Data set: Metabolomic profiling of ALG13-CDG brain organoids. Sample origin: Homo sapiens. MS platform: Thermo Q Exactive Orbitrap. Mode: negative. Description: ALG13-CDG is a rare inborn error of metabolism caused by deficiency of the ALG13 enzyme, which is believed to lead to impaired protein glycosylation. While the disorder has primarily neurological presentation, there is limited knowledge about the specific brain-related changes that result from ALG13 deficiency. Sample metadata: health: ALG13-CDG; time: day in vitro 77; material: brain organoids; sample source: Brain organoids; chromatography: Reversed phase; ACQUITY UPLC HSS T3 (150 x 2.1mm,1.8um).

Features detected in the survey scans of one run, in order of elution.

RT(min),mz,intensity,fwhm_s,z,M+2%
32.52,457.401,1.0e7,16,1,4
32.52,469.402,2.1e6,12,1,-
32.52,299.270,8.1e5,16,1,-
32.52,325.322,7.0e5,15,1,-
32.52,469.438,6.6e5,8,-,-
32.52,473.396,5.8e5,16,1,-
32.53,281.248,1.2e7,13,1,2
32.53,836.450,7.8e5,12,2,-
32.53,433.357,7.3e5,16,-,-
32.54,87.045,1.7e7,5,-,-
32.54,341.316,1.3e6,17,1,-
32.54,669.626,7.1e5,105,-,-
32.56,401.338,1.9e6,17,1,-
32.56,378.337,1.3e6,16,1,-
32.58,115.921,1.5e7,3,-,-
32.58,438.359,4.3e6,14,1,4
32.59,534.465,1.0e6,14,-,-
32.63,353.316,5.2e6,10,1,3
32.63,455.422,1.3e6,13,1,-
32.63,487.376,8.7e5,21,1,-
32.63,98.061,5.5e5,20,-,-
32.64,75.009,8.9e5,10,-,-
32.65,415.306,1.6e6,10,1,-
32.65,394.332,7.8e5,12,1,-
32.65,454.354,7.2e5,15,-,-
32.66,329.199,5.8e5,11,1,-
32.68,269.248,1.6e6,24,1,-
32.69,492.406,8.8e5,12,1,-
32.70,115.921,1.4e7,3,-,-
32.73,609.322,5.0e5,16,1,-
32.74,537.392,4.9e6,17,1,6
32.74,553.386,2.4e6,17,1,-
32.74,513.347,1.9e6,17,1,27
32.74,346.286,1.3e6,47,-,-
32.75,455.385,4.0e6,14,-,-
32.75,720.896,1.5e6,12,1,-
32.75,539.371,5.8e5,17,1,-
32.77,395.364,4.9e6,11,1,3
32.77,431.341,1.0e6,11,1,32
32.79,721.398,1.2e6,13,1,-
32.79,393.294,5.1e5,28,-,-
32.81,87.045,1.8e7,15,-,-
32.85,130.944,9.0e6,8,-,-
32.87,526.460,1.4e6,27,1,-
32.90,115.921,1.5e7,12,-,-
32.90,424.391,8.5e5,15,1,-
32.92,87.045,1.7e7,14,-,-
32.93,335.270,1.0e6,13,-,-
32.93,393.294,5.2e5,18,-,-
32.95,457.365,6.6e5,23,1,-
32.95,469.365,6.6e5,20,1,-
33.01,115.921,1.5e7,2,-,-
33.05,115.921,1.7e7,10,-,-
33.07,463.328,1.2e6,189,-,-
33.08,406.308,3.0e6,245,1,-
33.09,346.286,1.4e6,7,1,-
33.09,279.244,9.7e5,30,-,-
33.10,75.009,9.0e5,40,-,-
33.11,331.267,8.9e6,20,-,-
33.11,87.009,1.9e6,14,-,-
33.12,469.438,1.4e6,11,1,-
33.15,112.002,1.3e6,317,-,-
33.18,471.381,8.2e5,11,1,-
33.18,411.359,5.0e5,12,1,-
33.23,87.045,1.6e7,3,-,-
33.24,115.921,1.6e7,3,-,-
33.24,345.282,7.8e6,80,-,-
33.24,87.045,1.7e7,14,-,-
33.27,87.009,1.8e6,8,-,-
33.28,346.286,1.4e6,14,-,-
33.30,87.045,1.6e7,5,-,-
33.30,130.944,8.7e6,14,1,-
33.30,529.479,9.7e5,28,-,-
33.32,115.921,1.6e7,10,-,-
33.32,468.454,9.7e5,34,1,-
33.34,528.475,3.1e6,30,-,-
33.39,331.267,8.6e6,7,-,-
33.40,429.370,1.7e6,22,1,-
33.40,697.439,9.9e5,148,-,-
33.41,492.406,9.3e5,12,1,-
33.43,214.071,2.8e6,355,-,-
33.45,816.574,7.5e5,165,-,-
33.48,115.921,1.5e7,5,-,-
33.50,392.364,2.3e6,12,1,-
33.51,452.386,3.9e6,12,1,4
33.51,509.433,5.6e5,23,1,-
33.51,655.392,5.3e5,136,-,-
33.53,115.921,1.6e7,7,-,-
33.53,130.944,8.6e6,4,-,-
33.53,87.009,1.9e6,15,-,-
33.62,705.552,7.9e5,97,-,-
33.69,115.921,1.8e7,9,-,-
33.69,87.045,1.7e7,28,-,-
33.69,130.944,1.1e7,12,-,-
33.69,331.267,8.9e6,27,-,-
33.69,445.354,2.0e6,159,-,-
33.69,346.286,1.4e6,23,-,-
33.69,123.012,9.7e5,207,-,-
33.69,75.009,7.9e5,6,-,-
33.70,572.436,5.0e5,89,1,-
